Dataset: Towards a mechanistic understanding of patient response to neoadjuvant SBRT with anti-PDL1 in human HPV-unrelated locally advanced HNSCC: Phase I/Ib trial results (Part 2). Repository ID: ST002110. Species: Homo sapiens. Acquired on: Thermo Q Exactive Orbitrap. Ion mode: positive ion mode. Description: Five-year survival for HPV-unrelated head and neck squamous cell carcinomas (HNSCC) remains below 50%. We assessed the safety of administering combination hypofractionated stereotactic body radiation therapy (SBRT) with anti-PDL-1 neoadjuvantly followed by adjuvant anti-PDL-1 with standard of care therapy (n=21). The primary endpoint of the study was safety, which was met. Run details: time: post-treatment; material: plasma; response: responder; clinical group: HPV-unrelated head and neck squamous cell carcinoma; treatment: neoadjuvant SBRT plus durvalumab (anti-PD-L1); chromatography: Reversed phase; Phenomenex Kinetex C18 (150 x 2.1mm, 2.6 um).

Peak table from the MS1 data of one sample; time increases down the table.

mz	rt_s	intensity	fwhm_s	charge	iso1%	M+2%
254.823	223	5.6e3	4	-	-	-
258.817	223	3.3e3	3	-	-	-
261.131	223	2.9e3	12	-	-	-
312.782	223	2.7e3	3	-	-	-
210.888	223	2.3e3	3	-	-	-
290.074	223	1.6e3	2	-	-	-
314.779	224	4.1e3	3	-	-	-
142.901	224	3.8e3	4	-	-	-
143.155	224	3.0e3	4	-	-	-
394.352	224	2.2e3	4	-	-	-
898.483	224	1.9e3	5	-	-	-
80.948	224	3.5e5	5	-	-	-
74.096	224	2.9e5	5	1	4	-
89.068	224	1.5e5	9	-	-	-
82.945	224	1.2e5	5	-	-	-
247.166	224	7.8e4	3	1	12	-
86.096	224	3.8e4	4	-	-	-
121.966	224	3.1e4	4	-	-	-
206.894	224	2.5e4	4	-	-	-
130.159	224	1.8e4	4	-	-	-
190.902	224	1.6e4	5	-	-	-
118.122	224	1.5e4	4	-	-	-
306.819	224	1.3e4	4	-	-	-
123.964	224	1.3e4	3	-	-	-
111.092	224	1.0e4	5	-	-	-
160.996	224	1.0e4	3	-	-	-
150.932	224	9.5e3	4	-	-	-
116.143	224	9.1e3	3	-	-	-
308.816	224	9.1e3	4	-	-	-
171.943	224	7.4e3	3	-	-	-
278.824	224	6.1e3	4	-	-	-
223.884	224	6.1e3	4	-	-	-
250.177	224	5.7e3	6	-	-	-
248.860	224	5.2e3	4	-	-	-
192.138	224	5.1e3	2	-	-	-
115.087	224	4.6e3	5	-	-	-
112.896	224	4.5e3	3	-	-	-
318.845	224	4.5e3	3	-	-	-
762.504	224	3.9e3	8	-	-	-
222.868	224	3.8e3	3	-	-	-
137.948	224	3.3e3	3	-	-	-
354.894	224	3.1e3	3	-	-	-
73.076	224	2.4e3	4	-	-	-
191.902	224	2.4e3	4	-	-	-
158.964	225	2.0e5	3	-	-	-
226.951	225	2.0e5	3	1	3	-
69.045	225	1.8e5	2	-	-	-
153.139	225	1.8e5	3	1	11	-
88.112	225	1.5e5	4	1	5	-
216.922	225	1.4e5	3	-	-	-
150.128	225	1.1e5	3	1	11	-
132.003	225	8.9e4	4	1	3	-
107.967	225	6.7e4	3	-	-	-
122.096	225	6.2e4	2	-	-	-
162.907	225	6.1e4	3	-	-	-
147.977	225	4.9e4	5	-	-	-
203.933	225	4.8e4	4	-	-	-
96.922	225	4.5e4	4	-	-	-
218.919	225	4.1e4	3	-	-	-
148.935	225	3.8e4	4	-	-	-
74.060	225	3.8e4	3	-	-	-
173.201	225	3.8e4	2	-	-	-
171.185	225	3.4e4	3	1	9	-
136.112	225	3.4e4	3	-	-	-
184.889	225	3.0e4	3	-	-	-
158.998	225	2.7e4	3	-	-	-
242.925	225	2.7e4	2	-	-	-
148.993	225	2.7e4	5	-	-	-
88.076	225	2.5e4	5	-	-	-
232.896	225	2.1e4	2	-	-	-
128.143	225	2.0e4	2	-	-	-
294.939	225	2.0e4	3	-	-	-
243.941	225	2.0e4	2	-	-	-
194.117	225	1.9e4	3	-	-	-
176.143	225	1.9e4	3	-	-	-
231.928	225	1.9e4	5	-	-	-
194.154	225	1.7e4	3	-	-	-
165.925	225	1.7e4	4	-	-	-
208.891	225	1.7e4	4	-	-	-
165.113	225	1.6e4	2	-	-	-
262.180	225	1.5e4	2	-	-	-
316.847	225	1.4e4	3	-	-	-
362.926	225	1.3e4	2	-	-	-
352.897	225	1.3e4	3	-	-	-
98.919	225	1.3e4	4	-	-	-
248.056	225	1.2e4	2	-	-	-
311.126	225	1.1e4	2	-	-	-
220.865	225	1.1e4	4	-	-	-
116.082	225	1.1e4	2	-	-	-
141.102	225	1.0e4	4	-	-	-
274.881	225	1.0e4	3	-	-	-
840.525	225	1.0e4	7	-	-	-
230.894	225	9.8e3	3	-	-	-
430.913	225	9.6e3	2	-	-	-
242.847	225	9.2e3	3	-	-	-
258.889	225	9.1e3	2	-	-	-
137.096	225	8.8e3	2	-	-	-
182.154	225	8.5e3	2	-	-	-
174.938	225	8.4e3	3	-	-	-
234.893	225	8.2e3	2	-	-	-
164.143	225	7.4e3	2	-	-	-
233.912	225	7.4e3	3	-	-	-
142.123	225	7.2e3	2	-	-	-
113.107	225	7.2e3	2	-	-	-
354.284	225	7.1e3	5	-	-	-
148.112	225	7.0e3	4	-	-	-
876.570	225	6.9e3	2	-	-	-
123.941	225	6.8e3	4	-	-	-
276.878	225	6.7e3	3	-	-	-
252.876	225	6.6e3	2	-	-	-
127.086	225	6.5e3	5	-	-	-
135.003	225	6.5e3	4	-	-	-
247.884	225	6.3e3	2	-	-	-
141.139	225	6.2e3	2	-	-	-
266.849	225	6.2e3	3	-	-	-
116.107	225	6.1e3	5	-	-	-
206.876	225	6.0e3	3	-	-	-
163.907	225	6.0e3	3	-	-	-
128.107	225	5.5e3	4	-	-	-
867.543	225	5.5e3	7	1	67	-
760.220	225	5.5e3	6	-	-	-
167.922	225	5.4e3	3	-	-	-
344.866	225	5.2e3	2	-	-	-
90.091	225	5.2e3	4	-	-	-
342.868	225	5.2e3	3	-	-	-
139.087	225	4.9e3	5	-	-	-
210.978	225	4.8e3	2	-	-	-
453.333	225	4.5e3	3	-	-	-
204.934	225	4.5e3	3	-	-	-
65.019	225	4.3e3	6	-	-	-
174.128	225	4.1e3	6	-	-	-
132.987	225	4.1e3	4	-	-	-
178.159	225	4.0e3	4	-	-	-
225.881	225	3.9e3	4	-	-	-
224.865	225	3.8e3	2	-	-	-
298.882	225	3.8e3	2	-	-	-
200.949	225	3.8e3	2	-	-	-
890.540	225	3.8e3	5	1	56	-
270.315	225	3.7e3	4	-	-	-
202.159	225	3.7e3	2	-	-	-
125.107	225	3.6e3	4	-	-	-
420.884	225	3.4e3	3	-	-	-
129.102	225	3.4e3	3	-	-	-
258.980	225	3.3e3	4	-	-	-
185.889	225	3.1e3	2	-	-	-
130.098	225	3.0e3	3	-	-	-
858.597	225	2.8e3	10	-	-	-
726.559	225	2.4e3	2	-	-	-
78.031	225	2.3e3	5	-	-	-
137.107	225	2.2e3	9	-	-	-
100.112	225	8.3e4	2	-	-	-
782.566	225	7.9e4	2	-	-	-
304.299	225	7.1e4	2	1	20	-
808.582	225	6.8e4	2	-	-	-
230.248	225	6.1e4	2	-	-	-
284.331	225	2.1e4	2	-	-	-
256.299	225	1.6e4	2	-	-	-
94.065	225	1.2e4	2	-	-	-
333.334	225	9.4e3	3	-	-	-
240.232	225	7.5e3	2	-	-	-
610.308	225	6.4e3	3	-	-	-
850.555	225	6.0e3	3	-	-	-
106.039	225	4.9e3	5	-	-	-
140.068	226	8.5e4	1	-	-	-
117.139	226	3.7e4	1	-	-	-
249.915	226	2.7e4	1	-	-	-
546.355	227	3.8e5	3	-	-	-
204.020	227	3.7e5	3	-	-	-
208.039	227	3.7e5	3	-	-	-
94.545	227	3.7e5	4	-	-	-
137.998	227	3.0e5	8	-	-	-
114.558	227	2.9e5	3	-	-	-
354.931	227	2.9e5	7	-	-	-
221.994	227	2.8e5	8	-	-	-
123.049	227	2.4e5	3	-	-	-
420.763	227	2.4e5	5	-	-	-
343.924	227	2.4e5	4	-	-	-
94.547	227	2.4e5	3	-	-	-
336.909	227	2.3e5	6	-	-	-
162.993	227	2.0e5	5	-	-	-
114.516	227	2.0e5	6	-	-	-
104.030	227	1.9e5	5	-	-	-
341.923	227	1.9e5	5	-	-	-
340.905	227	1.7e5	4	-	-	-
328.879	227	1.6e5	6	-	-	-
279.646	227	1.6e5	2	-	-	-
780.554	227	1.5e5	1	-	-	-
313.928	227	1.4e5	4	-	-	-
192.062	227	1.1e5	2	-	-	-
180.044	228	3.0e5	4	-	-	-
104.955	228	2.0e5	4	-	-	-
338.907	228	1.8e5	6	-	-	-
210.016	228	1.7e5	4	-	-	-
105.963	228	1.5e5	14	-	-	-
183.948	228	1.2e5	3	-	-	-
494.324	228	1.2e5	1	-	-	-
214.982	228	9.4e4	2	-	-	-
227.970	228	9.4e4	1	-	-	-
330.877	228	2.1e5	4	-	-	-
146.989	228	2.0e5	9	-	-	-
